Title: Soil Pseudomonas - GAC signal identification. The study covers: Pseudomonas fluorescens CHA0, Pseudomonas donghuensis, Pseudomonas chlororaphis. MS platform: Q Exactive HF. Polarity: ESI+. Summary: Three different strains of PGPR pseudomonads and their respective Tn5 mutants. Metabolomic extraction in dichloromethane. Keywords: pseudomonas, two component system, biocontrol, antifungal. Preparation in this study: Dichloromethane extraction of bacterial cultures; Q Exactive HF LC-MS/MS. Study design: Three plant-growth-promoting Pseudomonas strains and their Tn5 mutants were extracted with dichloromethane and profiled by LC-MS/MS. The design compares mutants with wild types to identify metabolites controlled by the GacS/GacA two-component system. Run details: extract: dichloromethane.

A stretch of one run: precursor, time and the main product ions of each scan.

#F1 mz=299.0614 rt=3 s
ABUNDANT (over 30%):
268.9960, 285.0280
LESS ABUNDANT (10 to 30%):
73.0474, 91.0578, 283.0494
LOW ABUNDANCE (up to 10%):
93.0546, 112.9602, 161.8772, 227.0408, 299.0633

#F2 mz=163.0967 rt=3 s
ABUNDANT (over 30%):
91.0577
LESS ABUNDANT (10 to 30%):
73.0473
LOW ABUNDANCE (up to 10%):
75.0266, 93.0371, 105.0697, 121.0649, 123.0807, 135.0804, 149.0447

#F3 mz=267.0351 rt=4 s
ABUNDANT (over 30%):
73.0473, 91.0578, 229.0007
LESS ABUNDANT (10 to 30%):
227.0213, 252.9826, 265.0189
LOW ABUNDANCE (up to 10%):
50.0791, 65.9677, 267.0326

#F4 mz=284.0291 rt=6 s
ABUNDANT (over 30%):
91.0575, 269.9775, 270.0003
LESS ABUNDANT (10 to 30%):
73.0473, 93.0546, 169.1040, 205.9487, 224.9619, 267.9971

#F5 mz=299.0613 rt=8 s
ABUNDANT (over 30%):
268.9961, 285.0278
LESS ABUNDANT (10 to 30%):
73.0473, 91.0579, 283.0484
LOW ABUNDANCE (up to 10%):
93.0545, 227.0410, 262.0677, 299.0610

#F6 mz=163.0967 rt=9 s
ABUNDANT (over 30%):
73.0474, 91.0578
LOW ABUNDANCE (up to 10%):
75.0265, 93.0371, 105.0700, 121.0647, 123.0804, 135.0806, 149.0447

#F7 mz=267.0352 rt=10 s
ABUNDANT (over 30%):
73.0473, 91.0578
LESS ABUNDANT (10 to 30%):
229.0018, 252.9828, 265.0203, 267.0313
LOW ABUNDANCE (up to 10%):
82.9572, 134.1348, 171.8175, 200.0161, 202.9424, 205.0541

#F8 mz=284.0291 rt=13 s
ABUNDANT (over 30%):
267.9968, 269.9743
LESS ABUNDANT (10 to 30%):
91.0580, 224.9663

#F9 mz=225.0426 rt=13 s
ABUNDANT (over 30%):
225.0418
LOW ABUNDANCE (up to 10%):
87.8959, 91.0576, 209.0289, 211.0069, 222.8425

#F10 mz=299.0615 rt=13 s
ABUNDANT (over 30%):
268.9966, 285.0276, 299.0583
LESS ABUNDANT (10 to 30%):
73.0472, 91.0574, 93.0547, 224.9812, 283.0508

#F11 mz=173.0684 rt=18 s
ABUNDANT (over 30%):
55.9350, 123.9453, 128.9508, 146.9614, 173.0681
LESS ABUNDANT (10 to 30%):
71.9296, 72.9376, 88.9688, 105.9351
LOW ABUNDANCE (up to 10%):
57.0704, 70.9582, 90.9479, 113.9635, 131.9740

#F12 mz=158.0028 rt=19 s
ABUNDANT (over 30%):
97.0079, 125.0025
LESS ABUNDANT (10 to 30%):
106.9921
LOW ABUNDANCE (up to 10%):
72.0812, 78.9975, 113.0600, 130.0650, 148.0183

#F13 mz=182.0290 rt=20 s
ABUNDANT (over 30%):
159.0130
LESS ABUNDANT (10 to 30%):
116.9663, 130.9819, 144.9976
LOW ABUNDANCE (up to 10%):
80.9456, 123.0440, 131.9532, 136.0757, 156.9976, 175.0071

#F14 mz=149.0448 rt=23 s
ABUNDANT (over 30%):
73.0475, 91.0577, 121.0286, 149.0446
LESS ABUNDANT (10 to 30%):
93.0362, 111.0238

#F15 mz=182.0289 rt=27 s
ABUNDANT (over 30%):
159.0130
LESS ABUNDANT (10 to 30%):
116.9663, 130.9817, 144.9974
LOW ABUNDANCE (up to 10%):
80.9456, 131.9529, 154.9814, 156.9975, 175.0079

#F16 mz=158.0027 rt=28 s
ABUNDANT (over 30%):
97.0079, 125.0025
LESS ABUNDANT (10 to 30%):
106.9921
LOW ABUNDANCE (up to 10%):
72.0813, 78.9975, 95.0493, 113.0597, 130.0650

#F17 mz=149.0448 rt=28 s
ABUNDANT (over 30%):
73.0473, 75.0268, 91.0577, 93.0369, 121.0286, 149.0449
LESS ABUNDANT (10 to 30%):
65.0391

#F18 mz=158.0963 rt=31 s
ABUNDANT (over 30%):
97.0079, 125.0025, 158.0962
LESS ABUNDANT (10 to 30%):
106.9921
LOW ABUNDANCE (up to 10%):
55.9349, 72.0814, 78.9974, 113.0597, 146.9609

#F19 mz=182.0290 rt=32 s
ABUNDANT (over 30%):
159.0130
LESS ABUNDANT (10 to 30%):
116.9662, 130.9816, 144.9979
LOW ABUNDANCE (up to 10%):
80.9454, 95.8651, 98.9557, 154.1060, 154.9819, 156.9970, 158.9774, 175.0062, 176.9799, 182.0264

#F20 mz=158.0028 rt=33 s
ABUNDANT (over 30%):
97.0079, 125.0025
LESS ABUNDANT (10 to 30%):
106.9921
LOW ABUNDANCE (up to 10%):
72.0813, 78.9975, 95.0495, 113.0598

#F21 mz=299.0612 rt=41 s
ABUNDANT (over 30%):
299.0608
LESS ABUNDANT (10 to 30%):
84.9600, 91.0575, 283.0285, 285.0285
LOW ABUNDANCE (up to 10%):
74.0992, 178.9894, 220.7515, 242.9905, 266.9971, 268.9947, 269.0435, 276.1218, 281.0530

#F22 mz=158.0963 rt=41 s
ABUNDANT (over 30%):
97.0079, 125.0025, 158.0963
LESS ABUNDANT (10 to 30%):
106.9921
LOW ABUNDANCE (up to 10%):
55.9350, 72.0813, 78.9976, 113.0600, 128.9510, 135.9450, 146.9613, 148.0185, 153.9557

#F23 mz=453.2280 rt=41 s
ABUNDANT (over 30%):
453.2292
LESS ABUNDANT (10 to 30%):
389.2132, 435.2204
LOW ABUNDANCE (up to 10%):
275.1177, 303.3337, 354.7308, 385.1092, 407.2254, 417.2063

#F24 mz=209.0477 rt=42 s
ABUNDANT (over 30%):
203.9385, 209.0479

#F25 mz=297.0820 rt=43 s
ABUNDANT (over 30%):
266.9987, 271.0733, 283.0298
LESS ABUNDANT (10 to 30%):
73.0473, 91.0577, 225.0419, 227.0120, 253.0625, 269.0584, 281.0490, 287.0688
LOW ABUNDANCE (up to 10%):
141.9955, 209.0018, 245.0221

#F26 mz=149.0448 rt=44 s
ABUNDANT (over 30%):
91.0578, 93.0370, 121.0288, 149.0446
LESS ABUNDANT (10 to 30%):
65.0393, 73.0472, 75.0267

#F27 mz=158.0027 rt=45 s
ABUNDANT (over 30%):
97.0079, 125.0025
LESS ABUNDANT (10 to 30%):
106.9922
LOW ABUNDANCE (up to 10%):
72.0813, 78.9976, 113.0600, 148.0180

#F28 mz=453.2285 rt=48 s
ABUNDANT (over 30%):
453.2282
LESS ABUNDANT (10 to 30%):
389.2107, 435.2159
LOW ABUNDANCE (up to 10%):
53.9308, 320.1540, 417.2103

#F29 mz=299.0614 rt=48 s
ABUNDANT (over 30%):
299.0614
LESS ABUNDANT (10 to 30%):
283.0291, 285.0278
LOW ABUNDANCE (up to 10%):
73.0474, 84.9605, 91.0574, 221.1036, 221.1303, 258.1106, 268.9969, 269.0436

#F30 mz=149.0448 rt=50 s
ABUNDANT (over 30%):
73.0473, 91.0578, 93.0370, 149.0450
LESS ABUNDANT (10 to 30%):
75.0266, 121.0284
LOW ABUNDANCE (up to 10%):
61.0121, 73.0432, 107.9613

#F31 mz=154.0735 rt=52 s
ABUNDANT (over 30%):
70.0657, 130.9818, 154.0736
LESS ABUNDANT (10 to 30%):
116.9661
LOW ABUNDANCE (up to 10%):
66.0184, 98.0965, 112.0273, 126.0788, 137.0712

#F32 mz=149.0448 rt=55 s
ABUNDANT (over 30%):
73.0474, 91.0579, 93.0371, 149.0448
LESS ABUNDANT (10 to 30%):
75.0266, 121.0284
LOW ABUNDANCE (up to 10%):
65.0389, 87.0656

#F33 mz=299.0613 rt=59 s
ABUNDANT (over 30%):
285.0279, 299.0609
LESS ABUNDANT (10 to 30%):
91.0575, 221.1428, 283.0301
LOW ABUNDANCE (up to 10%):
56.9481, 60.9463, 130.0191, 141.8957, 241.0785, 266.9973, 280.7789, 281.0501, 287.0817

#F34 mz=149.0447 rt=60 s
ABUNDANT (over 30%):
73.0472, 91.0578, 93.0373, 121.0285, 149.0446
LESS ABUNDANT (10 to 30%):
75.0267, 115.9703, 121.0643
LOW ABUNDANCE (up to 10%):
54.9848

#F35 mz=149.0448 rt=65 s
ABUNDANT (over 30%):
73.0472, 91.0579, 93.0374, 121.0281, 149.0447
LESS ABUNDANT (10 to 30%):
75.0266, 115.9699, 131.0318, 133.0147
LOW ABUNDANCE (up to 10%):
101.8963

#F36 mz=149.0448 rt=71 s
ABUNDANT (over 30%):
73.0473, 91.0577, 93.0369, 121.0283, 149.0444
LESS ABUNDANT (10 to 30%):
75.0266, 115.9701
LOW ABUNDANCE (up to 10%):
65.0391, 83.0612

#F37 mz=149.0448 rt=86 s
ABUNDANT (over 30%):
73.0473, 75.0266, 91.0579, 93.0370, 149.0448
LESS ABUNDANT (10 to 30%):
65.0391, 78.0419, 106.9461, 115.9702, 121.0286, 138.9867

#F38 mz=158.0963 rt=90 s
ABUNDANT (over 30%):
97.0079, 125.0025, 158.0963
LESS ABUNDANT (10 to 30%):
106.9921
LOW ABUNDANCE (up to 10%):
55.9350, 72.0813, 78.9975, 95.0492, 113.0599, 128.9507, 135.9450, 146.9609, 153.9557

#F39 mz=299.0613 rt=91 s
ABUNDANT (over 30%):
285.0280, 299.0610
LESS ABUNDANT (10 to 30%):
91.0575, 221.1199, 268.9963, 283.0298
LOW ABUNDANCE (up to 10%):
58.0214, 123.1117, 149.8501, 188.0499, 266.9929, 273.0771, 287.2527

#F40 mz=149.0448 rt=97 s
ABUNDANT (over 30%):
73.0471, 75.0267, 91.0577, 93.0370, 121.0281, 149.0447
LESS ABUNDANT (10 to 30%):
60.9765, 65.0392, 90.9544
LOW ABUNDANCE (up to 10%):
79.9657, 95.8572

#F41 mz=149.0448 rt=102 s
ABUNDANT (over 30%):
73.0472, 91.0579, 93.0374, 149.0445
LESS ABUNDANT (10 to 30%):
65.0390, 75.0266, 115.9703, 121.0284
LOW ABUNDANCE (up to 10%):
60.0762, 132.1570, 133.0139

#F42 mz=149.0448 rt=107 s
ABUNDANT (over 30%):
73.0473, 91.0578, 93.0371, 149.0445
LESS ABUNDANT (10 to 30%):
75.0268, 121.0284
LOW ABUNDANCE (up to 10%):
65.0390, 115.9698

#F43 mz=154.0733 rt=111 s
ABUNDANT (over 30%):
70.0657, 154.0735
LOW ABUNDANCE (up to 10%):
91.0547, 98.0960, 112.0269, 116.9656, 126.0783, 130.0674, 130.9818, 137.0710, 152.0623

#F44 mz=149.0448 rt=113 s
ABUNDANT (over 30%):
73.0473, 91.0578, 93.0374, 121.0286, 149.0454
LESS ABUNDANT (10 to 30%):
65.0391, 75.0267, 115.9711, 121.0382

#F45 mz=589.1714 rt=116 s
ABUNDANT (over 30%):
317.0582, 345.0540
LESS ABUNDANT (10 to 30%):
225.0113, 301.0639, 318.0607
LOW ABUNDANCE (up to 10%):
65.8970, 105.0437, 122.1615, 208.9749, 299.0462, 346.0565, 439.4617

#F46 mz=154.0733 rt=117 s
ABUNDANT (over 30%):
70.0657, 154.0736
LOW ABUNDANCE (up to 10%):
57.0216, 98.0479, 112.0269, 125.0709, 126.0422, 126.0791, 137.0708, 152.0631

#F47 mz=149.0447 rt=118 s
ABUNDANT (over 30%):
73.0472, 91.0577, 93.0371, 121.0284, 149.0447
LESS ABUNDANT (10 to 30%):
75.0267, 121.0476, 133.0153
LOW ABUNDANCE (up to 10%):
65.0392

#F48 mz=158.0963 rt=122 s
ABUNDANT (over 30%):
125.0025, 158.0963
LESS ABUNDANT (10 to 30%):
97.0079, 106.9921
LOW ABUNDANCE (up to 10%):
55.9350, 72.0814, 74.0603, 78.9974, 95.0494, 113.0598, 128.9508, 130.0650, 146.9612, 153.9559

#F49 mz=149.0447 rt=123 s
ABUNDANT (over 30%):
73.0472, 75.0265, 91.0579, 93.0368, 121.0284, 149.0446
LESS ABUNDANT (10 to 30%):
86.8748, 121.0484
LOW ABUNDANCE (up to 10%):
124.1280

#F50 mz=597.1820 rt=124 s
ABUNDANT (over 30%):
343.0763
LESS ABUNDANT (10 to 30%):
353.0606, 569.1865
LOW ABUNDANCE (up to 10%):
325.0648, 342.0786, 371.0704

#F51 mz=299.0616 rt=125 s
ABUNDANT (over 30%):
299.0619
LESS ABUNDANT (10 to 30%):
91.0545, 164.9993, 268.9976, 283.0298, 285.0278
LOW ABUNDANCE (up to 10%):
73.0470, 224.9995, 271.0516, 292.3567

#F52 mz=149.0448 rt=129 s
ABUNDANT (over 30%):
73.0472, 75.0266, 91.0577, 93.0367, 132.0525, 149.0443
LESS ABUNDANT (10 to 30%):
65.0393, 84.0290, 93.0699, 104.0577, 115.9711, 121.0289
LOW ABUNDANCE (up to 10%):
51.0074

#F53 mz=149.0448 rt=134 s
ABUNDANT (over 30%):
73.0472, 91.0579, 93.0370, 121.0285, 149.0448
LESS ABUNDANT (10 to 30%):
75.0266, 115.9704
LOW ABUNDANCE (up to 10%):
52.9445

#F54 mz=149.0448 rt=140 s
ABUNDANT (over 30%):
73.0473, 91.0578, 93.0368, 121.0285, 149.0445
LESS ABUNDANT (10 to 30%):
75.0267, 91.8804, 115.9699, 121.0649, 122.1642
LOW ABUNDANCE (up to 10%):
52.0025, 137.0073

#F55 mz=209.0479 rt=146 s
ABUNDANT (over 30%):
203.9378
LESS ABUNDANT (10 to 30%):
120.8766, 185.9264, 203.2507, 209.0461

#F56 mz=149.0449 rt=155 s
ABUNDANT (over 30%):
73.0472, 91.0578, 93.0372, 121.0284, 149.0450
LESS ABUNDANT (10 to 30%):
75.0268, 107.0856, 115.9702

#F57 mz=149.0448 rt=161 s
ABUNDANT (over 30%):
73.0472, 91.0577, 93.0371, 121.0287, 149.0450
LESS ABUNDANT (10 to 30%):
65.0392, 75.0265, 93.0701, 115.9695
LOW ABUNDANCE (up to 10%):
79.9495, 121.0385

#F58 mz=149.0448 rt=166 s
ABUNDANT (over 30%):
73.0472, 75.0268, 91.0579, 93.0369, 121.0286, 149.0451
LESS ABUNDANT (10 to 30%):
65.0392, 84.0745, 93.0699, 115.9698
LOW ABUNDANCE (up to 10%):
121.0384

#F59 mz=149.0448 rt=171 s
ABUNDANT (over 30%):
73.0474, 91.0578, 93.0373, 121.0284, 149.0447
LESS ABUNDANT (10 to 30%):
75.0269, 111.0453, 133.0314
LOW ABUNDANCE (up to 10%):
103.9534, 124.8639

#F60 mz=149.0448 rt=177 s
ABUNDANT (over 30%):
73.0472, 75.0266, 91.0580, 93.0366, 121.0283, 149.0446
LESS ABUNDANT (10 to 30%):
65.0394, 93.0700, 107.9673

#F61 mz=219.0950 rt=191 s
ABUNDANT (over 30%):
73.0473, 91.0578
LOW ABUNDANCE (up to 10%):
75.9226, 90.9770, 105.0700, 111.0808, 114.0723, 121.0641, 175.1481, 184.2141

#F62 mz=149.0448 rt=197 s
ABUNDANT (over 30%):
73.0472, 91.0578, 93.0373, 121.0284, 149.0448
LESS ABUNDANT (10 to 30%):
65.0391, 75.0267, 115.9703, 117.0616, 123.1240, 136.0857

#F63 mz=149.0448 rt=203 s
ABUNDANT (over 30%):
73.0473, 91.0579, 93.0366, 121.0286, 149.0445
LESS ABUNDANT (10 to 30%):
65.0391, 75.0267, 115.9699, 147.1314
LOW ABUNDANCE (up to 10%):
139.9810, 147.1626

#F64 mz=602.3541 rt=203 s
ABUNDANT (over 30%):
74.0969, 227.1176, 255.1123, 283.1071
LESS ABUNDANT (10 to 30%):
70.0657, 218.7820, 229.1543
LOW ABUNDANCE (up to 10%):
57.0704, 94.0261, 130.0658, 303.3356, 380.1599, 433.9225, 580.0593

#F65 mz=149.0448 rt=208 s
ABUNDANT (over 30%):
73.0472, 91.0578, 93.0374, 121.0285, 149.0447
LESS ABUNDANT (10 to 30%):
75.0265, 93.0706
LOW ABUNDANCE (up to 10%):
65.0393, 107.0856, 110.8444, 121.0377

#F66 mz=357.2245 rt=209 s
ABUNDANT (over 30%):
357.2243
LESS ABUNDANT (10 to 30%):
91.0574, 315.1767
LOW ABUNDANCE (up to 10%):
73.0474, 174.0179, 225.0022, 298.1775

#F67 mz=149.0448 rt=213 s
ABUNDANT (over 30%):
73.0472, 75.0266, 91.0578, 93.0370, 121.0284, 149.0442
LESS ABUNDANT (10 to 30%):
96.0246

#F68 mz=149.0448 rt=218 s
ABUNDANT (over 30%):
73.0473, 75.0267, 91.0581, 93.0370, 121.0286, 149.0444
LESS ABUNDANT (10 to 30%):
115.9702
LOW ABUNDANCE (up to 10%):
129.8985

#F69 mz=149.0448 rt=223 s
ABUNDANT (over 30%):
73.0473, 91.0578, 93.0365, 121.0284, 149.0450
LESS ABUNDANT (10 to 30%):
65.0391, 75.0267, 93.0700, 121.0385

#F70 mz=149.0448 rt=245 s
ABUNDANT (over 30%):
73.0472, 91.0578, 93.0367, 121.0284, 149.0449
LESS ABUNDANT (10 to 30%):
62.0129, 65.0391, 75.0267, 121.0388

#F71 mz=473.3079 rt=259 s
ABUNDANT (over 30%):
473.3076
LESS ABUNDANT (10 to 30%):
218.8339, 218.8610, 431.2610
LOW ABUNDANCE (up to 10%):
303.3394, 304.8947, 353.6586, 440.1324

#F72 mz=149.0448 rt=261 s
ABUNDANT (over 30%):
73.0473, 75.0266, 91.0580, 93.0369, 121.0283, 149.0444
LESS ABUNDANT (10 to 30%):
65.0391, 133.0138, 139.1844

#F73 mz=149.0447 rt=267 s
ABUNDANT (over 30%):
73.0474, 75.0266, 91.0577, 93.0368, 121.0287, 149.0453
LESS ABUNDANT (10 to 30%):
52.0819, 107.0854

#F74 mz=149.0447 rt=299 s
ABUNDANT (over 30%):
73.0472, 75.0264, 91.0578, 93.0372, 121.0283, 149.0447
LESS ABUNDANT (10 to 30%):
65.0390

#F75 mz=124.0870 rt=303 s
ABUNDANT (over 30%):
124.0868
LESS ABUNDANT (10 to 30%):
83.0606
LOW ABUNDANCE (up to 10%):
54.0261

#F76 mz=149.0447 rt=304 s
ABUNDANT (over 30%):
73.0472, 91.0579, 93.0367, 121.0284, 149.0446
LESS ABUNDANT (10 to 30%):
65.0392, 67.9021, 75.0264, 109.0658, 111.0444, 126.1072

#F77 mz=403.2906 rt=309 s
ABUNDANT (over 30%):
74.0969
LESS ABUNDANT (10 to 30%):
219.7468
LOW ABUNDANCE (up to 10%):
116.0137, 221.2326, 221.2533, 303.3273, 307.0261

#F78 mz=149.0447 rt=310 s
ABUNDANT (over 30%):
73.0472, 91.0577, 93.0367, 121.0284, 149.0446
LESS ABUNDANT (10 to 30%):
69.0500, 75.0266, 107.0858, 121.0383

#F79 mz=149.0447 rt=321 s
ABUNDANT (over 30%):
73.0474, 75.0265, 91.0578, 93.0368, 121.0283, 149.0441
LESS ABUNDANT (10 to 30%):
65.0393, 93.0704, 121.0382, 121.1019

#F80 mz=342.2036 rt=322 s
ABUNDANT (over 30%):
342.2035
LESS ABUNDANT (10 to 30%):
133.0640, 188.0678, 219.8539
LOW ABUNDANCE (up to 10%):
74.0963, 117.1079, 119.1423, 142.0631, 151.0745, 161.0817, 173.8651, 265.1067

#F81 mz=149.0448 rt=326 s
ABUNDANT (over 30%):
65.0391, 73.0471, 75.0267, 91.0578, 93.0369, 121.0284, 149.0448
LESS ABUNDANT (10 to 30%):
66.9036, 79.0550, 109.1074, 121.0378

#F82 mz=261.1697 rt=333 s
ABUNDANT (over 30%):
169.0345, 171.0138, 197.0658, 199.0452, 223.1177, 225.0971, 251.1489, 253.1283
LESS ABUNDANT (10 to 30%):
151.0239, 155.0190, 195.0865, 209.1017, 227.0763, 237.1337

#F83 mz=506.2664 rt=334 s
ABUNDANT (over 30%):
74.0969
LESS ABUNDANT (10 to 30%):
57.0705, 119.0856

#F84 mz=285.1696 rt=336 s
ABUNDANT (over 30%):
171.0137
LESS ABUNDANT (10 to 30%):
155.0188, 237.0968
LOW ABUNDANCE (up to 10%):
153.0032, 221.1021

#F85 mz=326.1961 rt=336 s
ABUNDANT (over 30%):
171.0138, 237.0970
LESS ABUNDANT (10 to 30%):
153.0032, 155.0190, 221.1018, 303.1806
LOW ABUNDANCE (up to 10%):
137.0085, 219.0862, 221.0780

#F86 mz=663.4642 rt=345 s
ABUNDANT (over 30%):
495.2651, 663.4647
LESS ABUNDANT (10 to 30%):
327.0772, 383.1416, 439.2021, 551.3276
LOW ABUNDANCE (up to 10%):
57.0707, 72.0680, 74.0968, 138.0645, 303.3201, 454.7695, 607.3925

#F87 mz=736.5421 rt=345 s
ABUNDANT (over 30%):
74.0969
LESS ABUNDANT (10 to 30%):
57.0704, 495.2644
LOW ABUNDANCE (up to 10%):
225.0359, 383.1387, 439.2028, 551.3273, 607.3824

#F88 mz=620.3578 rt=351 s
ABUNDANT (over 30%):
74.0970, 119.0855
LESS ABUNDANT (10 to 30%):
57.0705, 133.0648
LOW ABUNDANCE (up to 10%):
96.1269, 225.0485, 295.8932, 404.4424, 548.2960

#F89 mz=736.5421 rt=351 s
ABUNDANT (over 30%):
74.0969
LESS ABUNDANT (10 to 30%):
57.0705, 495.2660
LOW ABUNDANCE (up to 10%):
327.0760, 383.1400, 439.2030, 551.3268, 607.3901

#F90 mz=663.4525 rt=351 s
ABUNDANT (over 30%):
327.0773, 383.1399, 439.2025, 495.2649, 551.3271
LESS ABUNDANT (10 to 30%):
57.0705
LOW ABUNDANCE (up to 10%):
55.0281, 147.1172, 251.0455, 383.0830, 439.1338, 495.1809, 607.3954, 663.4579

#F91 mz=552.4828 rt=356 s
ABUNDANT (over 30%):
74.0969
LESS ABUNDANT (10 to 30%):
57.0705
LOW ABUNDANCE (up to 10%):
273.2519, 327.0778, 328.0827, 383.1391, 384.1425, 440.2057, 496.2677
